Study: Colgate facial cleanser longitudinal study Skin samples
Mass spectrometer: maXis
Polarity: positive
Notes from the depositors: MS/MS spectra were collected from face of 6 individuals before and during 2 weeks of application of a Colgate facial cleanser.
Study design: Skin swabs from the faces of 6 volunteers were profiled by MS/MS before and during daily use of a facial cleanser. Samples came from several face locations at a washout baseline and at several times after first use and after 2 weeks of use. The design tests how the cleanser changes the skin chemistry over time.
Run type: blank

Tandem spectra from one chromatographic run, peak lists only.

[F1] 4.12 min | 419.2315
tall [> 30 %]:
402.214 / 401.216 / 231.123 / 227.130 / 181.051
medium [5–30 %]:
417.222 / 417.154 / 403.164 / 402.243 / 384.224 / 383.209 / 369.231 / 311.118 / 261.105 / 248.069 / 245.148 / 235.103 / 213.115 / 205.082 / 191.068 / 189.118 / 189.094 / 173.061 / 165.133 / 163.078 / 157.088 / 153.055 / 114.969

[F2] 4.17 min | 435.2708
tall [> 30 %]:
435.270
medium [5–30 %]:
433.252 / 417.253 / 416.135 / 401.232 / 349.193 / 319.157 / 233.113 / 209.078
short [≤ 5 %]:
433.212 / 415.694 / 383.269 / 377.235 / 357.232 / 318.134 / 291.147 / 247.133 / 241.088 / 220.066 / 220.045 / 200.202 / 191.066 / 185.081 / 183.068 / 177.052 / 175.007 / 173.106 / 168.143

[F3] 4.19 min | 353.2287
tall [> 30 %]:
353.228
medium [5–30 %]:
351.216
short [≤ 5 %]:
351.165 / 337.241 / 337.207 / 335.255 / 333.198 / 332.907 / 323.104 / 295.155 / 279.155 / 275.168 / 271.206 / 263.187 / 245.071 / 240.139 / 233.110 / 207.105 / 199.144 / 195.175 / 190.113 / 187.121 / 177.128 / 161.130 / 152.073 / 150.105 / 107.089

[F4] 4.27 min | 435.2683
tall [> 30 %]:
245.139 / 227.129 / 208.072 / 189.111 / 181.049
medium [5–30 %]:
433.250 / 419.227 / 417.223 / 416.237 / 415.238 / 261.081 / 246.139 / 239.125 / 229.166 / 228.133 / 226.084 / 225.073 / 209.118 / 209.080 / 207.063 / 182.053 / 171.107 / 167.068 / 161.136 / 133.022 / 125.098 / 99.047 / 97.103

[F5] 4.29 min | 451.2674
tall [> 30 %]:
451.264 / 449.250 / 415.240 / 245.139
medium [5–30 %]:
433.260 / 431.234 / 397.216 / 361.232 / 351.208 / 311.178 / 290.129 / 283.199 / 278.175 / 276.112 / 267.103 / 264.125 / 263.160 / 249.123 / 248.139 / 233.115 / 228.125 / 227.146 / 207.101 / 205.123 / 195.108 / 183.102 / 151.068 / 99.049

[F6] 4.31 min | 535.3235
tall [> 30 %]:
535.318 / 533.310
medium [5–30 %]:
533.170 / 520.170 / 516.291 / 482.183 / 478.276 / 475.259 / 474.246 / 419.242 / 417.240 / 333.197 / 288.170 / 273.114 / 265.116 / 261.223 / 259.014 / 241.127 / 213.168 / 207.104 / 181.045 / 179.072 / 177.111 / 163.128 / 163.075 / 163.040 / 149.105 / 119.084

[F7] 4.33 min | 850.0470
tall [> 30 %]:
808.000
medium [5–30 %]:
850.052 / 809.012 / 675.995 / 523.339 / 385.130 / 379.138 / 323.095 / 319.926 / 228.909 / 207.065 / 191.064 / 181.147 / 167.066 / 153.091
short [≤ 5 %]:
810.014 / 796.447 / 609.261 / 551.316 / 544.957 / 464.128 / 455.220 / 449.965 / 339.935 / 248.082 / 209.085 / 205.077 / 131.088

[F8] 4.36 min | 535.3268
tall [> 30 %]:
535.323 / 533.303
medium [5–30 %]:
518.310 / 517.265 / 476.310 / 473.212 / 459.201 / 419.258 / 379.199 / 361.168 / 353.184 / 323.153 / 319.225 / 319.114 / 307.101 / 279.175 / 269.081 / 267.163 / 261.107 / 257.141 / 252.136 / 239.111 / 233.151 / 231.136 / 210.150 / 189.089 / 177.057 / 107.088

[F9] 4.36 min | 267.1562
tall [> 30 %]:
267.160 / 249.184
medium [5–30 %]:
250.188 / 249.209 / 231.168 / 203.098 / 191.117 / 156.051 / 150.140 / 120.097

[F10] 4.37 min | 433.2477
tall [> 30 %]:
416.235 / 415.236 / 397.219 / 245.137 / 227.125
medium [5–30 %]:
431.306 / 431.236 / 417.246 / 400.282 / 399.250 / 398.244 / 398.221 / 337.209 / 320.193 / 318.185 / 279.160 / 246.139 / 243.102 / 233.084 / 215.129 / 209.083 / 191.185 / 189.112 / 171.105 / 165.093 / 125.096 / 99.036 / 91.053

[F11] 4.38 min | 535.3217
tall [> 30 %]:
535.328 / 533.288
medium [5–30 %]:
517.305 / 501.322 / 403.255 / 387.139 / 361.200 / 337.156 / 319.188 / 319.148 / 309.170 / 295.235 / 293.175 / 252.128 / 251.125 / 245.134 / 234.166 / 217.119 / 205.119 / 192.112 / 189.091 / 179.074 / 177.054 / 175.037 / 173.087 / 169.081 / 151.105 / 107.083

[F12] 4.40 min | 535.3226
tall [> 30 %]:
535.323 / 533.307
medium [5–30 %]:
518.331 / 498.178 / 483.349 / 452.293 / 432.229 / 377.214 / 375.208 / 365.251 / 351.175 / 339.174 / 339.123 / 333.168 / 317.169 / 277.051 / 275.127 / 268.203 / 249.095 / 239.104 / 235.139 / 223.132 / 205.124 / 195.104 / 172.093 / 163.103 / 149.062 / 95.086

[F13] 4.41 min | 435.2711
tall [> 30 %]:
435.269 / 433.257
medium [5–30 %]:
433.316 / 432.234 / 419.279 / 417.251 / 415.254 / 381.219 / 375.231 / 360.240 / 317.171 / 302.115 / 301.143 / 289.143 / 280.188 / 269.151 / 248.127 / 238.150 / 236.137 / 235.133 / 233.152 / 211.088 / 207.100 / 205.131 / 203.105 / 139.078 / 126.097 / 115.079

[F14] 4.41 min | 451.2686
tall [> 30 %]:
451.262 / 449.279 / 449.252 / 449.226 / 351.208 / 251.159 / 249.156 / 229.046 / 211.133 / 183.110 / 173.094 / 137.061 / 100.051
medium [5–30 %]:
434.275 / 419.228 / 417.297 / 361.243 / 357.195 / 335.171 / 293.180 / 293.119 / 279.189 / 275.131 / 273.036 / 272.151 / 207.095 / 205.138 / 99.045

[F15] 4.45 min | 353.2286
tall [> 30 %]:
353.228
medium [5–30 %]:
351.216 / 351.171 / 335.186 / 334.206 / 333.211 / 315.178 / 295.217 / 261.217 / 251.128 / 236.076 / 231.091 / 222.080 / 217.082 / 207.127 / 195.137 / 171.097 / 167.068 / 115.074
short [≤ 5 %]:
318.203 / 231.055

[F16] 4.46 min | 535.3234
tall [> 30 %]:
535.317 / 533.310
medium [5–30 %]:
533.265 / 533.214 / 532.372 / 519.334 / 516.322 / 503.312 / 501.319 / 489.287 / 471.296 / 469.150 / 372.213 / 313.138 / 291.203 / 250.154 / 243.158 / 225.119 / 212.145 / 209.153 / 192.073 / 179.067 / 177.057 / 167.148 / 152.118 / 133.100 / 127.118 / 95.052

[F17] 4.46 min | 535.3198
tall [> 30 %]:
535.322 / 533.311
medium [5–30 %]:
519.339 / 518.309 / 499.235 / 484.074 / 429.228 / 393.211 / 385.127 / 352.225 / 349.185 / 293.225 / 278.177 / 277.177 / 267.132 / 265.142 / 221.153 / 213.172 / 209.111 / 201.060 / 181.123 / 169.105 / 163.073 / 162.056 / 149.048 / 143.107 / 121.110 / 99.045

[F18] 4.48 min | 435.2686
tall [> 30 %]:
435.271 / 433.254
medium [5–30 %]:
417.232 / 401.245 / 391.201 / 377.226 / 376.216 / 359.190 / 341.214 / 341.108 / 317.160 / 303.226 / 296.095 / 295.209 / 276.204 / 252.121 / 233.083 / 225.158 / 221.025 / 217.051 / 216.142 / 201.128 / 183.111 / 149.060 / 109.063
short [≤ 5 %]:
337.233 / 249.147 / 199.129

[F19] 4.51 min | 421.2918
tall [> 30 %]:
421.290
medium [5–30 %]:
419.262 / 419.246 / 403.283 / 305.156 / 264.203 / 109.091
short [≤ 5 %]:
404.237 / 403.245 / 401.164 / 381.235 / 337.235 / 323.126 / 323.047 / 320.204 / 294.220 / 291.189 / 267.011 / 251.127 / 247.081 / 245.074 / 215.109 / 210.086 / 203.102 / 196.074 / 192.099 / 172.132 / 165.052

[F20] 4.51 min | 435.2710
tall [> 30 %]:
435.267
medium [5–30 %]:
433.254 / 433.211 / 337.154 / 335.189 / 277.187 / 259.171 / 235.059 / 207.146 / 201.127 / 199.093 / 191.141 / 166.089 / 107.084
short [≤ 5 %]:
392.939 / 389.185 / 373.214 / 362.244 / 343.250 / 333.132 / 322.181 / 253.186 / 235.129 / 211.101 / 187.132 / 177.050 / 153.086 / 85.058

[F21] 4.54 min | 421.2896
tall [> 30 %]:
421.292
medium [5–30 %]:
419.275 / 419.241 / 193.098 / 171.138 / 168.070
short [≤ 5 %]:
403.285 / 401.234 / 388.128 / 387.256 / 347.234 / 335.175 / 316.190 / 313.177 / 312.150 / 296.228 / 288.229 / 275.198 / 246.193 / 229.157 / 224.142 / 211.084 / 203.106 / 201.136 / 177.046 / 173.100 / 161.109 / 127.064

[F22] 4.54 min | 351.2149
tall [> 30 %]:
351.211
medium [5–30 %]:
349.199 / 335.232 / 334.208 / 332.179 / 327.152 / 315.128 / 303.124 / 237.130 / 207.146 / 180.132 / 155.138 / 121.099
short [≤ 5 %]:
333.215 / 333.165 / 317.196 / 315.237 / 276.082 / 230.162 / 223.122 / 205.152 / 163.112

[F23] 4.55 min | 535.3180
tall [> 30 %]:
533.309 / 533.263 / 233.134
medium [5–30 %]:
532.298 / 520.314 / 517.299 / 505.182 / 475.335 / 393.213 / 377.169 / 349.197 / 335.210 / 325.128 / 321.235 / 293.129 / 292.159 / 286.949 / 267.120 / 265.097 / 263.119 / 261.100 / 252.119 / 250.156 / 248.062 / 197.135 / 195.099 / 141.084 / 127.125

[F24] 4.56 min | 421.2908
tall [> 30 %]:
421.294
medium [5–30 %]:
419.281 / 419.238 / 419.206 / 403.294 / 386.203 / 367.175 / 323.147 / 285.129 / 235.157 / 171.150 / 157.107 / 132.055 / 99.043
short [≤ 5 %]:
392.175 / 375.222 / 359.188 / 341.104 / 331.209 / 308.233 / 265.146 / 262.174 / 259.204 / 201.044 / 199.149 / 193.116 / 191.110 / 179.103

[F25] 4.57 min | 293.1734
tall [> 30 %]:
293.171 / 211.075 / 183.100 / 111.081
medium [5–30 %]:
291.188 / 291.156 / 277.210 / 275.176 / 259.209 / 253.143 / 245.190 / 235.126 / 230.079 / 211.136 / 211.098 / 211.051 / 203.125 / 201.159 / 195.144 / 175.149 / 169.067 / 145.097 / 131.071 / 121.104 / 107.083
short [≤ 5 %]:
155.126

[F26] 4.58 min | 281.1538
tall [> 30 %]:
263.167 / 225.093 / 211.075 / 187.102 / 171.114 / 107.048
medium [5–30 %]:
265.177 / 263.138 / 247.239 / 239.105 / 237.123 / 221.129 / 213.094 / 212.084 / 207.083 / 205.054 / 199.077 / 193.085 / 188.111 / 181.079 / 157.098 / 145.065 / 134.072 / 131.092 / 123.078 / 121.063 / 118.076 / 89.123

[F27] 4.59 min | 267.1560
tall [> 30 %]:
267.159 / 249.140
medium [5–30 %]:
251.220 / 233.195 / 231.139 / 193.139 / 185.109 / 179.097 / 173.049 / 171.076 / 129.089 / 125.097 / 119.090
short [≤ 5 %]:
265.244

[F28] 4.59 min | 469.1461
tall [> 30 %]:
469.147
medium [5–30 %]:
467.252 / 467.215 / 451.230 / 450.269 / 435.247 / 433.252 / 417.274 / 357.240 / 335.233 / 327.230 / 315.187 / 295.162 / 247.132 / 233.075 / 177.059 / 143.105
short [≤ 5 %]:
453.310 / 448.301 / 377.220 / 373.246 / 371.174 / 353.199 / 346.206 / 291.207 / 268.155 / 238.079 / 181.027

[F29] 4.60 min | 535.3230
tall [> 30 %]:
535.319 / 533.302 / 213.113
medium [5–30 %]:
533.344 / 502.333 / 475.313 / 457.252 / 449.260 / 403.258 / 377.230 / 377.187 / 355.185 / 349.209 / 341.202 / 335.122 / 330.136 / 317.216 / 310.164 / 273.152 / 247.125 / 244.128 / 233.152 / 224.094 / 195.100 / 162.055 / 149.060 / 83.049 / 75.045

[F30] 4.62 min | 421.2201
tall [> 30 %]:
421.216 / 419.279 / 419.247 / 233.115
medium [5–30 %]:
419.201 / 403.249 / 401.284 / 401.221 / 385.263 / 372.058 / 341.145 / 319.151 / 303.150 / 275.154 / 267.012 / 255.116 / 235.123 / 227.090 / 223.098 / 184.923 / 184.073 / 177.088 / 171.067 / 167.069 / 155.100 / 126.060 / 125.099 / 113.096

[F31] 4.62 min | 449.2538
tall [> 30 %]:
449.254 / 447.264 / 447.220 / 127.116
medium [5–30 %]:
446.268 / 433.158 / 415.321 / 375.251 / 350.222 / 345.203 / 331.179 / 331.153 / 330.216 / 326.149 / 321.175 / 309.163 / 291.123 / 280.196 / 263.177 / 263.129 / 261.173 / 261.142 / 232.173 / 200.101 / 193.158 / 172.134 / 165.133 / 139.072

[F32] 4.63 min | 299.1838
tall [> 30 %]:
299.181
medium [5–30 %]:
297.235 / 297.156 / 265.257 / 258.251 / 257.245 / 243.169 / 243.104 / 213.037 / 127.076 / 119.083
short [≤ 5 %]:
275.253 / 260.798 / 243.206

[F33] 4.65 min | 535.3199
tall [> 30 %]:
535.328 / 533.311 / 533.267 / 419.233
medium [5–30 %]:
533.378 / 519.328 / 518.331 / 477.288 / 435.268 / 379.225 / 343.149 / 335.191 / 334.092 / 331.232 / 331.167 / 263.125 / 251.132 / 249.150 / 241.142 / 231.125 / 226.109 / 185.118 / 185.072 / 184.072 / 134.106 / 129.051 / 107.093 / 97.104

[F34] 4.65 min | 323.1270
tall [> 30 %]:
323.131
medium [5–30 %]:
321.213 / 321.158 / 308.092 / 307.205 / 305.202 / 303.076 / 288.207 / 286.187 / 283.148 / 283.087 / 263.209 / 263.068 / 247.170 / 241.083 / 233.152 / 229.091 / 217.129 / 185.095 / 174.062 / 173.095 / 166.099 / 144.056 / 143.107 / 135.081 / 115.052
short [≤ 5 %]:
281.136 / 204.951

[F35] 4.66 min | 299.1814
tall [> 30 %]:
299.181 / 257.238
medium [5–30 %]:
279.189 / 275.261 / 271.253 / 248.093 / 239.122 / 225.094 / 211.081 / 153.082 / 93.068 / 89.058 / 85.101
short [≤ 5 %]:
297.305 / 185.115

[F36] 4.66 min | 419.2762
tall [> 30 %]:
419.275
medium [5–30 %]:
417.260 / 401.251 / 400.243 / 399.273 / 399.227 / 361.234 / 361.191 / 323.079 / 321.166 / 233.110 / 230.145 / 229.143 / 227.125 / 220.076 / 211.138 / 211.090 / 207.062 / 183.145 / 181.055 / 167.077 / 163.111 / 163.076 / 159.076 / 123.116 / 121.066 / 109.065 / 99.042

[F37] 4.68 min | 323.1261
tall [> 30 %]:
323.127
medium [5–30 %]:
321.160 / 307.264 / 306.210 / 304.183 / 261.229 / 249.088 / 247.244 / 241.088 / 232.171 / 231.082 / 229.090 / 212.991 / 209.115 / 188.073 / 177.094 / 157.064 / 137.058 / 117.064 / 109.067 / 99.081
short [≤ 5 %]:
307.183 / 305.241 / 291.202 / 286.180 / 210.158 / 191.114 / 177.158

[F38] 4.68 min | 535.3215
tall [> 30 %]:
535.320 / 533.303
medium [5–30 %]:
519.342 / 518.321 / 517.327 / 515.290 / 501.317 / 500.313 / 499.319 / 463.363 / 461.242 / 419.240 / 394.226 / 389.193 / 347.188 / 334.168 / 333.197 / 319.155 / 317.168 / 309.161 / 291.151 / 251.123 / 249.140 / 234.077 / 215.073 / 184.072 / 166.092 / 141.128

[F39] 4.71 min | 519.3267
tall [> 30 %]:
519.323 / 517.314
medium [5–30 %]:
517.268 / 517.190 / 505.330 / 458.494 / 453.167 / 387.249 / 373.243 / 367.173 / 363.187 / 333.199 / 327.205 / 319.144 / 310.155 / 304.214 / 293.176 / 291.072 / 278.143 / 267.205 / 265.143 / 233.072 / 211.094 / 191.107 / 182.117 / 179.103 / 161.138 / 95.081

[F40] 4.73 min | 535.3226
tall [> 30 %]:
535.324 / 533.310
medium [5–30 %]:
533.374 / 519.310 / 517.309 / 516.303 / 514.302 / 478.281 / 472.320 / 419.241 / 390.117 / 387.172 / 369.229 / 337.092 / 335.187 / 333.164 / 312.142 / 268.164 / 267.153 / 253.164 / 251.174 / 213.118 / 190.155 / 175.071 / 167.072 / 157.095 / 111.077 / 107.085

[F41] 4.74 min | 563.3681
tall [> 30 %]:
563.369
medium [5–30 %]:
561.340 / 501.325 / 445.250 / 401.209 / 371.148 / 337.169 / 321.211 / 165.125 / 137.096
short [≤ 5 %]:
561.276 / 545.380 / 527.331 / 463.198 / 462.032 / 417.216 / 415.221 / 350.198 / 349.191 / 323.172 / 267.160 / 251.121 / 245.162 / 211.090 / 173.127 / 143.106 / 129.077 / 79.061

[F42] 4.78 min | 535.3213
tall [> 30 %]:
535.329 / 533.304 / 519.319 / 518.331 / 419.227 / 335.182 / 249.144 / 191.075 / 184.070 / 177.132 / 143.086
medium [5–30 %]:
533.248 / 517.303 / 515.291 / 497.243 / 477.273 / 399.282 / 392.208 / 344.271 / 333.213 / 331.190 / 311.147 / 293.131 / 261.187 / 206.128 / 205.112 / 185.071 / 141.090

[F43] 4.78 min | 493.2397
tall [> 30 %]:
493.239 / 491.288 / 491.245 / 257.113 / 189.126 / 93.068
medium [5–30 %]:
490.275 / 477.346 / 429.298 / 402.237 / 395.230 / 393.265 / 363.217 / 351.243 / 340.239 / 339.086 / 324.261 / 319.190 / 319.138 / 297.108 / 255.121 / 246.133 / 233.150 / 231.129 / 183.106 / 179.105 / 167.104 / 95.079

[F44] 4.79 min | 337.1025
tall [> 30 %]:
337.098
medium [5–30 %]:
335.223 / 335.164 / 331.223 / 317.184 / 300.237 / 297.056 / 295.134 / 291.145 / 281.227 / 275.165 / 273.223 / 271.149 / 256.171 / 253.177 / 241.220 / 237.180 / 233.156 / 209.150 / 182.060 / 161.132 / 111.080
short [≤ 5 %]:
321.257 / 263.073

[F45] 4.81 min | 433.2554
tall [> 30 %]:
433.251
medium [5–30 %]:
431.312 / 431.272 / 418.342 / 418.237 / 416.240 / 375.211 / 359.135 / 318.002 / 317.172 / 315.171 / 311.820 / 255.111 / 251.117 / 243.157 / 227.124 / 223.100 / 219.115 / 218.086 / 213.110 / 203.138 / 195.100 / 193.131 / 190.094 / 189.119 / 164.052 / 127.076 / 95.083

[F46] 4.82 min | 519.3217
tall [> 30 %]:
519.327
medium [5–30 %]:
517.307 / 517.228 / 501.332 / 481.280 / 479.283 / 463.252 / 431.305 / 409.264 / 369.208 / 323.130 / 291.019 / 277.082 / 270.159 / 251.126 / 249.186 / 234.973 / 225.067 / 187.080 / 179.071 / 173.094 / 166.056 / 161.059 / 143.106 / 139.077 / 123.041 / 118.085 / 93.069

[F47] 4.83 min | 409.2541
tall [> 30 %]:
409.256
medium [5–30 %]:
407.243 / 393.254 / 393.212 / 391.310 / 391.265 / 373.231 / 357.251 / 327.253 / 310.208 / 308.145 / 283.101 / 277.193 / 257.149 / 257.044 / 242.228 / 226.082 / 221.153 / 217.134 / 215.115 / 209.112 / 207.072 / 191.109 / 189.014 / 167.067 / 155.101 / 150.068 / 123.083

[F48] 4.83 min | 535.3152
tall [> 30 %]:
535.319 / 533.343 / 533.306
medium [5–30 %]:
533.371 / 532.320 / 518.314 / 517.311 / 501.319 / 419.249 / 394.233 / 393.225 / 391.214 / 373.222 / 355.209 / 335.172 / 310.207 / 288.245 / 279.153 / 267.155 / 249.143 / 227.122 / 195.139 / 195.106 / 165.087 / 163.112 / 151.070 / 119.082 / 109.065

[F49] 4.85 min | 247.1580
tall [> 30 %]:
247.158 / 107.035 / 89.024
medium [5–30 %]:
231.139 / 192.098 / 181.094 / 173.082 / 173.067 / 135.037 / 125.094 / 124.091 / 90.030

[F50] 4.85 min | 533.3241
tall [> 30 %]:
531.358 / 531.291 / 516.304 / 515.322 / 513.293 / 387.233 / 373.213 / 359.237 / 335.179 / 275.162 / 227.131 / 218.157 / 193.165 / 184.076 / 172.106 / 139.073 / 137.129 / 125.094
medium [5–30 %]:
491.134 / 434.264 / 390.225 / 388.251 / 351.175 / 290.135 / 194.130 / 185.129 / 167.072 / 151.025

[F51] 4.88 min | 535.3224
tall [> 30 %]:
535.322 / 533.296
medium [5–30 %]:
533.400 / 518.310 / 515.308 / 477.264 / 456.185 / 393.229 / 389.181 / 378.078 / 335.186 / 334.174 / 317.174 / 310.222 / 266.134 / 265.142 / 251.117 / 249.118 / 242.154 / 225.106 / 223.061 / 217.160 / 189.108 / 185.116 / 184.074 / 163.112 / 127.109 / 110.057
